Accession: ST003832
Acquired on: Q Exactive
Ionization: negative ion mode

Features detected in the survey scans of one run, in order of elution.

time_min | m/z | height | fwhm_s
11.99 | 174.964 | 4.1e4 | 29
12.01 | 307.012 | 4.5e5 | 12
12.01 | 298.918 | 4.1e5 | 9
12.01 | 281.016 | 1.8e5 | 21
12.01 | 233.011 | 1.6e5 | 14
12.01 | 306.016 | 1.1e5 | 12
12.01 | 389.986 | 6.7e4 | 22
12.01 | 616.154 | 6.5e4 | 14
12.01 | 639.138 | 6.0e4 | 14
12.01 | 278.016 | 5.9e4 | 15
12.01 | 265.021 | 4.8e5 | 20
12.01 | 148.955 | 4.0e5 | 11
12.01 | 633.131 | 3.3e5 | 14
12.01 | 381.049 | 2.4e5 | 23
12.01 | 273.006 | 1.7e5 | 12
12.01 | 588.077 | 1.5e5 | 14
12.01 | 667.067 | 1.3e5 | 13
12.01 | 306.068 | 1.1e5 | 12
12.01 | 290.948 | 9.8e4 | 10
12.01 | 128.968 | 9.7e4 | 15
12.01 | 462.083 | 9.1e4 | 22
12.01 | 380.053 | 6.7e4 | 18
12.01 | 82.030 | 5.9e4 | 211
12.01 | 78.959 | 5.9e4 | 18
12.01 | 296.027 | 5.7e4 | 6
12.01 | 238.979 | 5.5e4 | 20
12.01 | 452.083 | 5.5e4 | 13
12.01 | 321.008 | 5.4e4 | 13
12.01 | 306.000 | 5.0e4 | 12
12.01 | 232.015 | 4.4e4 | 10
12.01 | 272.010 | 4.1e4 | 11
12.01 | 157.015 | 4.0e4 | 20
12.04 | 200.966 | 2.0e5 | 11
12.04 | 89.010 | 1.3e5 | 12
12.04 | 132.995 | 8.7e4 | 12
12.04 | 221.939 | 7.1e4 | 9
12.04 | 186.965 | 6.4e4 | 17
12.04 | 348.917 | 5.2e4 | 16
12.04 | 211.972 | 4.6e4 | 14
12.06 | 390.982 | 2.3e5 | 26
12.06 | 209.976 | 2.1e5 | 14
12.06 | 110.970 | 1.4e5 | 15
12.06 | 289.949 | 7.9e4 | 11
12.06 | 258.062 | 6.5e4 | 10
12.06 | 138.988 | 5.1e4 | 11
12.06 | 204.980 | 4.7e4 | 8
12.06 | 376.895 | 4.4e4 | 11
12.06 | 202.942 | 4.1e4 | 11
12.08 | 270.939 | 2.6e5 | 13
12.09 | 287.954 | 1.9e5 | 13
12.09 | 88.990 | 1.8e5 | 14
12.09 | 88.992 | 1.3e5 | 6
12.09 | 366.928 | 1.2e5 | 13
12.09 | 359.074 | 1.2e5 | 12
12.09 | 201.052 | 1.1e5 | 15
12.09 | 80.965 | 9.8e4 | 399
12.09 | 269.943 | 6.9e4 | 11
12.09 | 408.060 | 6.5e4 | 33
12.09 | 275.018 | 5.9e4 | 11
12.09 | 558.040 | 5.8e4 | 6
12.09 | 266.024 | 5.5e4 | 3
12.09 | 175.086 | 4.1e4 | 21
12.11 | 408.023 | 5.0e4 | 11
12.11 | 594.927 | 2.3e5 | 11
12.11 | 616.910 | 6.2e4 | 11
12.11 | 88.966 | 5.5e4 | 6
12.14 | 111.020 | 1.1e5 | 66
12.14 | 204.015 | 4.2e4 | 25
12.17 | 204.999 | 3.2e5 | 22
12.17 | 408.048 | 1.5e5 | 15
12.17 | 390.037 | 1.5e5 | 15
12.17 | 261.073 | 9.4e4 | 15
12.17 | 247.058 | 7.9e4 | 13
12.17 | 158.926 | 5.5e4 | 29
12.17 | 391.983 | 4.3e4 | 23
12.17 | 179.020 | 4.3e4 | 31
12.17 | 404.000 | 4.0e4 | 14
12.19 | 493.947 | 1.4e5 | 11
12.19 | 409.044 | 6.0e5 | 14
12.19 | 339.056 | 3.9e5 | 12
12.19 | 336.051 | 3.5e5 | 12
12.19 | 442.018 | 2.4e5 | 18
12.19 | 426.070 | 1.4e5 | 43
12.19 | 293.052 | 1.2e5 | 20
12.19 | 217.036 | 1.2e5 | 18
12.19 | 272.042 | 9.1e4 | 13
12.19 | 562.986 | 5.7e4 | 18
12.19 | 272.089 | 5.5e4 | 11
12.19 | 304.069 | 4.6e4 | 32
12.21 | 391.033 | 4.9e5 | 17
12.21 | 304.983 | 4.0e5 | 9
12.21 | 402.996 | 3.2e5 | 17
12.21 | 252.960 | 9.8e4 | 14
12.21 | 564.954 | 5.8e4 | 15
12.22 | 194.928 | 1.2e5 | 9
12.22 | 138.971 | 7.6e4 | 11
12.22 | 272.993 | 5.4e4 | 9
12.24 | 392.904 | 7.4e4 | 15
12.24 | 362.085 | 1.1e5 | 15
12.24 | 78.959 | 9.5e4 | 20
12.24 | 602.912 | 8.2e4 | 10
12.24 | 134.048 | 6.3e4 | 15
12.24 | 463.005 | 4.5e4 | 8
12.24 | 624.895 | 4.0e4 | 11
12.26 | 526.911 | 7.9e4 | 18
12.27 | 174.041 | 2.0e5 | 15
12.27 | 118.942 | 8.6e4 | 15
12.27 | 216.910 | 5.6e4 | 8
12.31 | 365.037 | 2.9e5 | 18
12.32 | 290.968 | 1.6e5 | 13
12.32 | 371.976 | 1.1e5 | 20
12.34 | 375.039 | 8.2e4 | 14
12.34 | 338.990 | 4.6e5 | 20
12.34 | 191.029 | 1.9e5 | 15
12.34 | 217.017 | 5.8e4 | 20
12.34 | 191.006 | 4.0e4 | 9
12.36 | 372.972 | 4.1e5 | 20
12.36 | 293.998 | 1.4e5 | 18
12.37 | 294.994 | 5.8e5 | 17
12.37 | 128.036 | 5.2e5 | 17
12.37 | 87.009 | 5.0e5 | 23
12.37 | 212.990 | 2.4e5 | 14
12.37 | 366.040 | 4.6e4 | 17
12.40 | 85.030 | 3.3e5 | 11
12.40 | 191.008 | 8.9e4 | 17
12.40 | 213.002 | 7.5e4 | 12
12.40 | 450.949 | 6.1e4 | 20
12.42 | 360.972 | 4.1e4 | 27
12.42 | 130.999 | 4.0e4 | 79
12.45 | 373.972 | 5.9e4 | 18
12.45 | 230.987 | 4.7e4 | 6
12.47 | 604.072 | 1.5e5 | 14
12.47 | 504.947 | 9.9e4 | 15
12.47 | 402.012 | 1.0e5 | 20
12.47 | 503.961 | 6.9e4 | 14
12.47 | 191.087 | 5.0e4 | 8
12.50 | 205.036 | 1.1e5 | 15
12.50 | 505.947 | 4.2e4 | 17
12.52 | 503.946 | 3.3e5 | 20
12.52 | 525.927 | 7.0e4 | 14
12.52 | 191.029 | 1.6e5 | 14
12.52 | 134.048 | 7.9e4 | 8
12.52 | 252.469 | 7.5e4 | 17
12.52 | 483.983 | 6.5e4 | 17
12.52 | 354.062 | 5.9e4 | 12
12.55 | 128.036 | 4.7e5 | 15
12.55 | 125.036 | 4.5e4 | 63
12.55 | 277.021 | 4.0e4 | 17
12.57 | 382.040 | 4.0e4 | 28
12.58 | 112.988 | 3.1e5 | 32
12.60 | 337.042 | 1.4e5 | 14
12.62 | 360.058 | 5.9e5 | 23
12.62 | 333.047 | 2.0e5 | 29
12.63 | 381.049 | 4.9e5 | 12
12.63 | 177.029 | 1.5e5 | 26
12.63 | 363.039 | 1.4e5 | 15
12.63 | 321.047 | 6.1e4 | 47
12.63 | 175.032 | 6.0e4 | 11
12.63 | 174.962 | 5.8e4 | 6
12.63 | 291.036 | 4.4e4 | 39
12.65 | 186.041 | 3.9e5 | 25
12.65 | 380.053 | 1.1e5 | 15
12.65 | 175.017 | 8.3e4 | 23
12.65 | 175.033 | 8.3e4 | 11
12.65 | 344.979 | 5.2e4 | 17
12.67 | 385.063 | 7.5e4 | 45
12.68 | 304.079 | 3.0e5 | 14
12.68 | 367.053 | 1.6e5 | 32
12.68 | 268.992 | 1.6e5 | 14
12.68 | 305.052 | 1.0e5 | 57
12.68 | 495.027 | 6.9e4 | 9
12.68 | 290.975 | 5.9e4 | 14
12.68 | 358.042 | 5.8e4 | 19
12.68 | 326.062 | 4.0e4 | 12
12.70 | 286.069 | 5.1e4 | 14
12.70 | 197.007 | 1.4e5 | 19
12.70 | 263.041 | 9.4e4 | 15
12.70 | 346.079 | 5.9e4 | 18
12.70 | 174.017 | 5.7e4 | 20
12.70 | 175.086 | 5.5e4 | 14
12.73 | 318.047 | 5.1e4 | 26
12.75 | 319.032 | 3.5e5 | 21
12.75 | 351.058 | 8.9e4 | 23
12.75 | 349.042 | 8.7e4 | 17
12.75 | 318.084 | 6.0e4 | 19
12.76 | 175.033 | 5.2e4 | 14
12.81 | 101.025 | 5.9e5 | 9
12.81 | 233.031 | 1.1e5 | 20
12.81 | 422.089 | 8.4e4 | 14
12.81 | 123.902 | 5.3e4 | 116
12.81 | 320.035 | 5.3e4 | 14
12.81 | 331.051 | 4.4e4 | 31
12.83 | 85.030 | 2.7e5 | 61
12.83 | 339.058 | 6.8e4 | 19
12.86 | 355.051 | 4.1e4 | 14
12.88 | 461.058 | 6.3e4 | 17
12.89 | 134.048 | 6.7e4 | 34
12.91 | 101.025 | 5.6e5 | 9
12.91 | 330.048 | 3.1e5 | 31
12.91 | 307.066 | 4.8e4 | 19
12.91 | 175.033 | 4.6e4 | 14
12.93 | 326.044 | 6.3e4 | 15
12.98 | 304.062 | 6.1e5 | 14
12.99 | 344.027 | 9.2e4 | 17
13.09 | 356.977 | 4.0e4 | 28
13.12 | 101.025 | 5.2e5 | 19
13.12 | 96.970 | 3.4e5 | 40
13.12 | 78.959 | 4.6e4 | 5
13.14 | 337.042 | 1.1e5 | 16
13.14 | 271.974 | 5.3e4 | 20
13.14 | 523.989 | 5.1e4 | 17
13.20 | 78.959 | 4.5e4 | 8
13.22 | 361.042 | 5.2e5 | 14
13.22 | 579.029 | 2.2e5 | 14
13.22 | 565.935 | 1.3e5 | 22
13.22 | 465.095 | 4.6e4 | 14
13.22 | 271.473 | 2.4e5 | 22
13.22 | 442.018 | 8.3e4 | 25
13.22 | 532.969 | 4.7e4 | 13
13.22 | 320.027 | 4.3e4 | 12
13.25 | 141.020 | 6.3e4 | 22
13.27 | 128.036 | 4.4e5 | 11
13.27 | 312.037 | 1.5e5 | 19
13.27 | 518.080 | 8.0e4 | 19
13.27 | 362.045 | 6.6e4 | 14
13.27 | 388.946 | 4.4e4 | 63
13.29 | 349.042 | 3.3e5 | 17
13.33 | 234.873 | 4.2e4 | 16
13.33 | 238.871 | 4.1e4 | 25
13.35 | 240.871 | 5.5e4 | 26
13.38 | 101.025 | 5.6e5 | 26
13.38 | 90.972 | 5.8e4 | 366
13.40 | 231.015 | 6.8e4 | 15
13.40 | 159.030 | 5.8e4 | 19
13.45 | 134.048 | 5.6e4 | 33
13.48 | 254.016 | 9.2e4 | 38
13.48 | 245.031 | 6.8e4 | 8
13.48 | 226.997 | 6.1e4 | 34
13.48 | 166.999 | 6.0e4 | 17
13.48 | 173.958 | 5.9e4 | 37
13.48 | 300.037 | 4.8e4 | 40
13.50 | 347.027 | 3.8e5 | 19
13.50 | 346.043 | 5.5e4 | 14
13.51 | 208.977 | 5.0e4 | 14
13.51 | 174.955 | 4.0e4 | 39
13.53 | 162.961 | 7.7e4 | 67
13.56 | 145.099 | 8.2e4 | 19
13.56 | 228.932 | 4.8e4 | 40
13.58 | 153.113 | 1.9e5 | 20
13.58 | 232.925 | 7.4e4 | 28
13.58 | 251.016 | 4.7e4 | 25
13.64 | 188.940 | 6.2e4 | 62
13.64 | 166.958 | 4.1e4 | 48
13.71 | 180.959 | 4.0e4 | 71
13.74 | 148.986 | 4.2e4 | 17
13.74 | 74.994 | 4.1e4 | 60
13.77 | 96.970 | 3.1e5 | 12
13.77 | 331.032 | 6.3e4 | 31
13.77 | 134.048 | 5.1e4 | 12
13.79 | 146.018 | 4.0e4 | 71
13.81 | 370.956 | 8.5e4 | 14
13.84 | 292.979 | 8.4e4 | 14
13.87 | 319.032 | 1.6e5 | 17
13.87 | 170.994 | 1.1e5 | 25
13.87 | 386.009 | 5.6e4 | 17
13.89 | 337.042 | 8.8e4 | 11
13.89 | 390.982 | 4.9e4 | 20
13.89 | 212.021 | 1.0e5 | 118
13.89 | 317.016 | 1.0e5 | 19
13.89 | 707.080 | 5.2e4 | 11
13.91 | 663.118 | 2.8e5 | 10
13.91 | 685.103 | 1.2e5 | 10
13.92 | 101.025 | 5.5e5 | 20
13.92 | 128.036 | 5.1e5 | 36
13.92 | 216.052 | 2.7e5 | 14
13.92 | 159.528 | 2.5e5 | 15
13.92 | 364.027 | 2.0e5 | 15
13.92 | 424.037 | 1.6e5 | 11
13.92 | 91.022 | 1.6e5 | 388
13.92 | 502.014 | 1.3e5 | 11
13.92 | 143.108 | 1.3e5 | 362
13.92 | 146.046 | 1.1e5 | 25
13.92 | 641.136 | 9.6e4 | 8
13.92 | 358.019 | 9.4e4 | 15
13.92 | 115.077 | 7.9e4 | 205
13.92 | 172.062 | 7.2e4 | 14
13.92 | 86.025 | 6.7e4 | 6
13.92 | 364.015 | 5.9e4 | 14
13.92 | 196.062 | 4.7e4 | 14
13.92 | 220.179 | 4.2e4 | 6
13.92 | 380.002 | 4.1e4 | 13
13.95 | 131.083 | 2.7e5 | 6
13.95 | 345.059 | 2.3e5 | 14
13.95 | 284.042 | 6.8e4 | 12
13.97 | 516.159 | 7.8e4 | 12
14.02 | 110.025 | 3.5e5 | 263
14.02 | 71.014 | 2.4e5 | 20
14.02 | 538.140 | 5.7e4 | 13
14.02 | 494.175 | 4.6e4 | 12
14.05 | 128.036 | 4.3e5 | 15
14.05 | 76.970 | 1.9e5 | 88
14.05 | 237.125 | 8.8e4 | 363
14.05 | 134.048 | 5.2e4 | 9
14.05 | 435.079 | 4.2e4 | 25
14.07 | 336.900 | 4.3e4 | 176
14.07 | 131.083 | 4.8e5 | 20
14.07 | 156.078 | 5.6e4 | 21
14.12 | 178.060 | 9.9e4 | 25
14.12 | 251.016 | 4.6e4 | 28
14.12 | 174.102 | 4.3e4 | 21
14.12 | 253.077 | 4.1e4 | 20
14.14 | 369.199 | 1.4e5 | 15
14.15 | 195.087 | 3.4e5 | 26
14.15 | 138.094 | 1.7e5 | 23
14.15 | 235.079 | 1.2e5 | 23
14.15 | 379.207 | 1.0e5 | 16
14.15 | 213.085 | 4.7e4 | 29
14.15 | 347.217 | 4.5e4 | 15
14.15 | 391.181 | 4.2e4 | 15
14.15 | 211.061 | 4.2e4 | 21
14.20 | 205.095 | 1.4e5 | 25
14.20 | 127.999 | 8.1e4 | 59
14.20 | 188.021 | 6.5e4 | 45
14.20 | 301.051 | 5.1e4 | 27
14.20 | 134.048 | 5.1e4 | 17
14.22 | 245.088 | 4.5e4 | 25
14.23 | 154.948 | 2.5e5 | 70
14.23 | 174.955 | 6.4e4 | 225
14.23 | 182.110 | 5.1e4 | 23
14.23 | 187.071 | 4.3e4 | 23
14.30 | 74.994 | 4.1e4 | 8
14.38 | 128.036 | 4.2e5 | 6
14.38 | 71.014 | 2.2e5 | 36
14.38 | 293.177 | 1.0e5 | 358
14.38 | 336.058 | 4.7e4 | 17
14.38 | 380.048 | 4.5e4 | 42
14.59 | 147.030 | 4.5e5 | 99
14.59 | 128.036 | 3.9e5 | 14
14.59 | 127.004 | 1.6e5 | 12
14.59 | 134.048 | 4.7e4 | 12
14.59 | 74.994 | 4.4e4 | 16
14.74 | 128.036 | 3.6e5 | 8
14.77 | 111.009 | 5.1e5 | 30
14.77 | 96.970 | 2.6e5 | 8
14.77 | 127.004 | 1.6e5 | 16
14.77 | 273.884 | 4.5e4 | 29
14.77 | 134.048 | 4.4e4 | 22
14.79 | 192.912 | 4.8e4 | 30
14.82 | 117.020 | 6.0e5 | 140
14.82 | 166.055 | 2.0e5 | 411
14.82 | 117.929 | 6.9e4 | 37
14.84 | 350.862 | 4.4e4 | 30
14.87 | 116.929 | 5.8e5 | 39
14.87 | 101.025 | 4.3e5 | 9
14.90 | 96.970 | 2.5e5 | 89
14.90 | 272.884 | 2.3e5 | 26
14.90 | 75.009 | 2.1e5 | 47
14.90 | 195.906 | 1.6e5 | 28
14.90 | 74.994 | 4.7e4 | 36
15.00 | 111.009 | 4.5e5 | 8
15.00 | 299.005 | 6.1e4 | 38
15.18 | 134.048 | 4.2e4 | 12
15.23 | 220.937 | 4.4e4 | 162
15.26 | 71.014 | 2.1e5 | 202
15.36 | 111.009 | 4.9e5 | 37
15.36 | 101.025 | 4.5e5 | 6
15.36 | 127.004 | 1.3e5 | 30
15.39 | 128.036 | 3.7e5 | 17
15.39 | 134.048 | 4.0e4 | 8
15.42 | 76.970 | 1.9e5 | 30
15.44 | 74.025 | 1.7e5 | 9
15.44 | 258.922 | 1.2e5 | 220
15.44 | 169.099 | 4.6e4 | 332
15.52 | 292.892 | 4.7e4 | 87
15.54 | 238.893 | 4.8e4 | 17
15.60 | 194.940 | 4.6e4 | 202
15.62 | 135.945 | 1.0e5 | 402
15.65 | 128.036 | 3.8e5 | 36
15.67 | 75.009 | 2.0e5 | 12
15.70 | 310.903 | 4.0e4 | 135
15.73 | 154.948 | 2.6e5 | 171
15.78 | 74.994 | 4.4e4 | 36
15.80 | 232.925 | 2.0e5 | 161
15.80 | 134.961 | 4.1e4 | 151
15.86 | 111.009 | 4.4e5 | 6
15.86 | 101.025 | 3.9e5 | 8
15.91 | 173.010 | 5.5e5 | 65
15.91 | 173.958 | 1.0e5 | 230
15.91 | 313.932 | 5.4e4 | 28
16.11 | 101.025 | 3.8e5 | 14
16.11 | 75.009 | 2.0e5 | 57
16.11 | 127.004 | 1.1e5 | 133
16.14 | 111.009 | 4.2e5 | 26
16.19 | 89.025 | 5.9e5 | 16
16.19 | 147.030 | 3.9e5 | 9
16.19 | 101.025 | 3.8e5 | 9
16.27 | 128.036 | 3.6e5 | 30
16.27 | 76.970 | 1.8e5 | 43
16.27 | 241.036 | 4.5e4 | 31
16.30 | 406.904 | 9.5e4 | 199
